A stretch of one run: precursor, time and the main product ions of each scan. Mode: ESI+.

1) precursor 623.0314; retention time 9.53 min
623.032 999
540.003 860
477.984 370
558.015 307
475.988 227
393.960 199
455.983 180
413.971 153
415.967 142
541.007 131
331.943 111
351.951 102
289.926 62
284.799 61

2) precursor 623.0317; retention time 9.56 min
623.033 999
540.003 884
477.985 346
558.014 258
393.961 245
475.989 197
455.981 148
415.966 130
413.971 126
331.942 115
541.005 102
351.948 66
353.945 59
333.940 52

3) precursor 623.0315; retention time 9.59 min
623.033 999
540.004 857
477.985 314
558.015 280
393.961 190
475.988 187
455.983 159
413.969 154
415.965 122
541.006 97
351.950 88
331.942 75
289.928 62
457.979 56

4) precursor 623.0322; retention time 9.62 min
623.031 999
540.003 809
477.984 330
558.013 243
475.990 177
455.981 177
393.964 131
415.964 122
541.007 90
413.969 89
331.943 72
351.951 70
457.977 55
373.954 54

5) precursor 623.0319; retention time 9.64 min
623.032 999
540.003 770
477.984 347
558.014 235
475.992 229
393.964 197
455.985 127
413.968 122
541.008 115
415.964 113
331.940 113
457.978 105
289.930 70
351.947 67

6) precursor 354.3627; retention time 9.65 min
354.363 999
184.866 191
352.348 65
230.120 49
116.074 41
310.333 37
102.057 36

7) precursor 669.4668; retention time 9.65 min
669.467 999
284.801 104
622.021 53
184.866 22
342.757 20
285.801 19
226.931 17
542.477 17
147.986 15
666.516 15
216.902 14
173.130 14
352.786 13
200.933 13

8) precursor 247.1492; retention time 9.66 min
124.057 999
148.061 274
125.061 190
205.089 93
80.912 88
165.088 65
137.934 57
163.070 55

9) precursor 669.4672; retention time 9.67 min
669.467 999
284.801 55
622.028 52
285.801 33
226.930 32
158.940 25
667.517 23
666.501 15
446.718 15
173.128 12
342.762 12
344.764 11
542.493 9
560.483 9

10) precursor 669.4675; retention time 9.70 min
669.466 999
284.799 79
622.034 27
226.933 25
285.798 23
667.516 21
190.879 15
184.865 15
173.131 14
342.766 12
446.709 9
231.180 9
302.813 9
200.932 9

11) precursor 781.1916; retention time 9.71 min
781.192 999
356.056 37
80.910 32
299.051 32
355.061 31
357.059 27
216.903 26
223.046 23
200.932 23
341.192 20
107.933 18
373.087 18
352.793 18
218.900 17

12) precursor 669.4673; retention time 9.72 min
669.467 999
284.802 99
226.932 52
667.505 40
622.031 39
285.802 38
158.941 25
184.864 23
346.782 22
252.856 21
286.800 20
302.815 20
666.500 20
165.902 20

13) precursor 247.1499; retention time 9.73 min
124.058 999
148.060 140
165.089 120
189.091 105
150.040 73
83.025 66
117.930 42

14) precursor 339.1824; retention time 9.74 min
184.869 999
203.049 434
339.181 300

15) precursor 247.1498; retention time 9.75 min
124.057 999
148.060 292
165.087 115
107.026 71
184.864 42
80.911 42

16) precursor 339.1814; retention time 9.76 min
296.317 999
184.865 825
209.057 806
339.180 797
256.250 678

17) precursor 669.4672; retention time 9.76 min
669.466 999
284.798 310
622.031 134
226.933 130
667.517 84
285.798 76
446.701 64
242.831 63
184.867 61
200.929 50
342.755 49
355.216 47
666.505 46
341.196 45

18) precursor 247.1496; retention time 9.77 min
124.057 999
148.061 308
107.029 151
165.090 107
125.061 69
80.911 64
135.945 54
149.066 53

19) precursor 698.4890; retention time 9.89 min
698.489 999
190.883 43
226.934 42
158.937 28
284.801 24
115.081 20
206.870 20
90.942 18
200.932 18
362.913 17
173.129 17
184.862 16
216.905 15
410.748 14

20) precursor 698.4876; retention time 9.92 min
698.489 999
226.931 45
158.939 31
284.799 27
90.943 24
192.922 21
107.934 21
190.880 20
446.710 16
218.897 15
696.469 14
200.930 13
338.766 12
413.183 12

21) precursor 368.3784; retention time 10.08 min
368.378 999
184.866 152
184.957 36
324.344 36
173.071 32

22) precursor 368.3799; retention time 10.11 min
368.379 999
184.866 109
114.060 27
284.278 25

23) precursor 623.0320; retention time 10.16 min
623.032 999
540.004 886
558.013 327
477.987 314
455.984 209
475.988 168
393.962 152
331.944 134
413.967 105
541.006 86
415.965 82
351.949 70
289.928 53
457.977 50

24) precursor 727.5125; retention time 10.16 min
727.512 999
647.418 101
685.443 84
158.938 76
226.934 50
686.436 41
243.925 40
352.790 37
347.175 31
200.929 29
306.877 25
285.807 25
592.381 25
64.938 24

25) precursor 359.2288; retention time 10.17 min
359.228 999
357.197 206
184.867 200
171.095 81
293.121 54
158.938 51
90.943 50
357.155 46

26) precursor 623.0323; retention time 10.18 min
623.031 999
540.004 751
477.984 298
558.016 213
455.982 210
475.987 176
393.963 159
331.942 109
415.966 104
541.006 95
413.969 76
351.951 71
495.993 57
158.941 48

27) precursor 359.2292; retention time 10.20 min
359.230 999
357.192 228
184.866 129
90.941 119
190.878 89
187.095 59
135.053 51
185.864 48
213.141 46

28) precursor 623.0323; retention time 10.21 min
623.030 999
540.003 850
558.014 252
477.984 226
393.964 191
475.987 181
415.962 120
331.942 115
455.984 104
413.970 94
541.011 87
289.928 72
292.910 64
351.947 58

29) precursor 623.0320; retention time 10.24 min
623.031 999
540.002 858
558.015 297
477.986 296
475.991 165
393.961 146
415.967 146
455.980 121
541.013 114
351.950 106
413.972 98
331.940 68
289.928 59
216.905 47

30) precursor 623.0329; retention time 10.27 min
623.031 999
540.004 925
477.986 283
558.014 235
475.988 175
393.962 159
455.981 145
413.968 105
415.961 92
541.008 91
351.950 63
331.943 61
290.913 55
289.930 49

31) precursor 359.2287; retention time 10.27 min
359.227 999
357.188 202
184.865 188
190.878 77
143.058 70
299.145 59
315.123 57

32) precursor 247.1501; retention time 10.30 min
124.057 999
148.059 272
165.087 213
189.092 91
125.058 81
80.911 57
135.940 49

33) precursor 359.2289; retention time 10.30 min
359.231 999
357.195 206
90.942 65
184.867 53
159.050 42
132.958 39

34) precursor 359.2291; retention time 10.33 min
359.228 999
357.195 362
184.865 116
90.941 101
199.090 55

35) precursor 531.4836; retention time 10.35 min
531.483 999
90.942 192
158.939 175
226.934 90
184.863 36
156.961 31
426.797 30
365.192 30
158.007 27
406.785 26
227.934 25

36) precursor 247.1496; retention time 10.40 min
124.057 999
107.028 158
148.062 138
128.937 68
135.940 67
189.091 63
101.928 50
166.088 44

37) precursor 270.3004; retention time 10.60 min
270.300 999
186.200 300
226.233 187
83.051 113
187.204 72
184.183 47
202.071 46
134.972 44
256.057 43

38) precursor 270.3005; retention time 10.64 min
270.300 999
186.199 310
226.234 164
111.084 52
97.068 45
85.067 44

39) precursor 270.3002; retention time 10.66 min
270.300 999
186.200 368
226.234 145
146.972 42
184.185 40
254.234 40
204.044 36
184.952 33
187.205 32

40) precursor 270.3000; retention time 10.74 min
270.301 999
186.200 331
226.233 175
187.202 90
184.182 59
268.247 48
148.057 38
254.236 37
227.237 33
230.123 32
138.950 31

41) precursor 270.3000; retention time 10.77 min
270.300 999
186.200 435
226.233 143
187.206 49
204.042 41
227.242 39
268.252 38
69.033 33
254.226 26

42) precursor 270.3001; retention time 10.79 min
270.300 999
186.198 513
226.233 139
227.237 69
268.251 63
254.228 60
230.124 52
102.094 39
135.088 37
134.974 36

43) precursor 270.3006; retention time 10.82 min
270.300 999
186.200 228
226.235 104
187.201 52
184.181 39
254.235 37
230.127 35
213.088 31
102.095 30
85.064 28

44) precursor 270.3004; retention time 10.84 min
270.301 999
186.201 310
226.235 173
204.042 54
102.094 52
230.121 37
227.233 30
69.030 30
241.071 29

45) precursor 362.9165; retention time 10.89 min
90.942 999
158.939 595
226.932 301
360.231 99
361.142 98
361.221 86
160.994 69
133.073 58
361.187 57
219.008 43
323.182 41
175.085 40
243.122 39

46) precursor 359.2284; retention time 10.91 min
359.228 999
357.193 183
158.940 175
90.942 161
226.931 94
135.088 59

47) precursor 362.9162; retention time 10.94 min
90.942 999
158.939 827
226.934 315
360.232 82
361.133 77
360.207 67
361.227 65
160.993 59
145.074 53
175.084 52
121.074 51
133.073 50
162.024 49
105.034 42

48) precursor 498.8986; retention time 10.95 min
158.938 999
226.933 913
90.942 704
160.990 79
162.970 70
80.911 64
497.277 64
227.935 62
229.063 61
175.050 59
240.213 59
178.881 57
223.076 55
252.859 52

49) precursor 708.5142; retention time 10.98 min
607.391 999
551.326 988
663.457 762
495.261 740
552.328 402
664.458 350
608.393 343
496.266 228
439.197 108
665.460 92
609.395 85
200.931 68
497.271 63
440.200 60

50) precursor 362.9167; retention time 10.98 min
90.941 999
158.938 795
226.932 243
360.233 215
361.137 158
361.187 127
94.040 87
361.231 78
295.102 70
205.065 57
307.137 52
105.037 50
161.005 50

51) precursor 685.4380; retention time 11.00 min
685.437 999

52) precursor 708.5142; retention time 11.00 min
607.391 999
551.326 987
495.262 822
663.455 817
608.394 383
664.457 370
552.330 328
496.266 260
439.198 125
665.461 98
609.399 91
553.332 86
440.202 44
497.269 44

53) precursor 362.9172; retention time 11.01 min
90.941 999
158.938 763
226.934 302
160.997 108
361.129 84
135.092 50
156.957 47
159.093 47
175.082 46
361.189 42
361.231 42

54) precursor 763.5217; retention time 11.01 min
101.038 999
226.933 127
158.939 113
102.095 83
102.041 73
216.904 35
90.942 22
266.970 20
560.520 20
59.023 19
99.057 15
420.886 14
595.065 14

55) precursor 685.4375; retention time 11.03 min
685.437 999

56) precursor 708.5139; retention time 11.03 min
551.327 999
607.391 948
495.262 848
663.455 760
608.394 401
552.330 366
664.458 352
496.266 282
439.196 152
609.399 83
665.461 74
553.333 73
497.268 41
440.199 34

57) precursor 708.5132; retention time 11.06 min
551.326 999
607.391 950
495.262 842
663.455 713
608.392 408
552.331 383
664.458 352
496.265 297
439.198 153
609.399 80
553.330 69
665.462 66
497.271 43
383.134 27

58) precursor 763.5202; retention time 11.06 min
101.038 999
226.932 212
158.939 115
102.095 111
102.042 59
216.906 55
200.929 34
433.001 28
141.137 27
430.908 26
274.942 23
424.990 22

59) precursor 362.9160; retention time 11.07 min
90.942 999
158.938 610
226.934 256
360.234 114
361.143 104
361.223 53
161.068 43
179.083 42
159.945 40
131.056 37
341.205 36

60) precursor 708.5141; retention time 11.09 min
551.328 999
607.391 912
495.262 806
663.455 580
608.392 402
664.459 391
552.331 376
496.265 254
439.199 154
665.456 105
553.329 75
440.200 64
609.397 59
200.933 41

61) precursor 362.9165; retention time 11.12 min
90.942 999
158.939 835
226.933 236
361.227 97
360.240 61
173.109 53
361.150 49
361.194 48
131.056 47
160.987 45

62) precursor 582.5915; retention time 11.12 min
282.265 999
299.292 383
281.281 262
283.268 191
537.534 180
300.296 82
538.537 60
284.270 14
226.938 13
539.545 12
301.301 11

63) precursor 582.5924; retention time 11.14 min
282.265 999
299.293 439
281.281 251
283.268 173
537.533 171
300.296 83
538.538 63
284.272 23
158.939 17

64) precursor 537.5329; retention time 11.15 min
282.264 999
283.268 227
299.293 189
281.280 162
300.296 56
284.271 24
537.527 17
158.938 12
200.932 10

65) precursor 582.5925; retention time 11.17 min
282.265 999
299.292 421
281.280 287
283.267 188
537.531 175
300.294 126
538.537 72
284.271 31
158.938 29
226.933 27
90.942 26
243.923 20
310.297 15
254.228 13

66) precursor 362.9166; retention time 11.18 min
90.942 999
158.938 672
226.932 341
360.232 141
361.197 74
361.223 70
345.194 53
171.090 49

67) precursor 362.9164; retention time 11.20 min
90.942 999
158.939 604
226.932 343
361.219 126
361.140 122
360.231 88
160.992 56
173.071 49
275.153 37
147.055 33
80.911 31

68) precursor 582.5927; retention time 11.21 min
282.264 999
299.292 468
281.279 274
283.269 203
537.531 195
300.299 81
538.538 65
226.932 48
158.937 46
90.941 31
107.935 24
310.301 18
175.930 18
284.265 17

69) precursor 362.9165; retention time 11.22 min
90.942 999
158.938 783
226.933 332
361.224 85
361.187 82
160.994 58
360.226 41
184.864 37
361.147 36
259.072 34

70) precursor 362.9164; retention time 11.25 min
90.942 999
158.938 593
226.930 270
361.223 128
360.235 102
160.991 68
361.134 47
91.945 41
215.116 33

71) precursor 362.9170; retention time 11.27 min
90.942 999
158.939 901
226.933 325
360.233 154
361.226 120
361.130 86
323.186 42
159.940 41
160.994 32
80.913 31
158.894 31

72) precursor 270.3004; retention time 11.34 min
270.299 999
186.200 384
226.232 197
184.185 47
227.237 43
204.036 41
268.248 38
97.036 38
187.204 34
132.962 32
134.974 27
211.075 26
102.091 26
114.095 25

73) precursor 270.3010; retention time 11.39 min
270.300 999
186.198 356
226.235 156
187.203 95
268.244 64
132.958 53
102.097 38
134.978 36
227.231 36
97.068 32

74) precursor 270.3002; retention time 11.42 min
270.301 999
186.199 300
226.236 195
204.041 64
97.067 54
230.121 38
227.240 31
102.095 28
128.113 28

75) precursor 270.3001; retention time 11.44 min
270.301 999
186.199 357
226.235 250
268.246 64
227.236 62
187.205 38
204.040 37
114.096 30
97.064 24

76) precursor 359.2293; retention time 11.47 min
359.228 999
90.942 281
357.197 251
158.939 197
226.933 82
341.204 52

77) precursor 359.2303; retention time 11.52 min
359.232 999
90.943 332
357.191 291
357.162 115
158.938 86
226.935 70
222.953 58
162.976 51
301.165 46

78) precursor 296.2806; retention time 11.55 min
90.942 999
254.271 332
158.939 331
296.284 177
162.973 108
255.266 108
109.069 81
213.093 75
172.065 72
161.989 61
158.165 58
255.113 55
97.066 53
198.197 53

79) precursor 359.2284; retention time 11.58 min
359.230 999
90.942 340
357.193 276
158.940 195
205.099 53
357.156 43
329.199 40
154.960 40
156.965 40
227.011 37
315.150 37
318.988 36

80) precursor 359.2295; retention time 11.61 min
359.229 999
158.940 225
90.942 213
357.193 173
226.929 81
156.964 38
145.071 33
132.956 32
229.105 32

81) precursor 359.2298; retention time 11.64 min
359.230 999
90.941 343
158.938 173
357.191 139
226.933 95
315.181 40
357.243 37

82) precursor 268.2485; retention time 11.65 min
226.234 999
186.200 870
132.958 193
187.201 176
142.132 155
85.065 144
83.050 135
102.097 123
266.232 120
97.067 117
184.182 103
147.054 99

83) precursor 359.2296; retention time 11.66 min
359.229 999
90.941 333
357.193 268
158.940 184
226.935 59
135.087 51
175.048 39

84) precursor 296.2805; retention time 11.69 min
90.942 999
254.266 362
158.938 330
226.932 180
160.994 98
296.281 93
186.197 80
255.272 78
162.975 77
97.068 75
125.063 52

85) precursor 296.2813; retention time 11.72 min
90.941 999
254.267 384
158.937 186
296.283 95
255.270 61
160.990 50
252.251 49
110.071 48
162.026 47

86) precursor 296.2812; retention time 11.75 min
90.942 999
254.268 371
158.938 359
296.280 160
160.996 99
184.184 75
95.048 55
100.076 48
186.194 47

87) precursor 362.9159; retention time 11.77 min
90.942 999
158.939 634
360.230 166
226.932 154
361.224 135
160.994 56
361.145 37
361.265 29

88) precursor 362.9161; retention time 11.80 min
90.942 999
158.938 627
226.933 314
361.226 85
360.235 73
361.137 66
361.191 64
159.943 37
160.991 32
361.076 31
121.077 30
156.959 30
271.179 28

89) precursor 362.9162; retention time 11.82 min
90.942 999
158.939 693
226.932 496
360.235 141
361.224 114
361.139 98
361.186 80
217.021 37

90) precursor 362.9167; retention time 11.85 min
90.942 999
158.939 753
226.932 457
360.231 158
361.225 112
361.186 83
361.161 70
160.994 62
182.085 46
173.112 43
157.072 41
361.134 38

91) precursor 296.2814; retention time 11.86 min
90.943 999
254.269 543
158.939 241
226.933 149
97.069 86
255.274 68
296.282 64
91.944 42

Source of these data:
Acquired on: maXis
Method: C18 reverse phase, ESI positive, maXis
Run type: blank
Data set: Sarcophyton coral samples from Palau
Tags: coral
MassIVE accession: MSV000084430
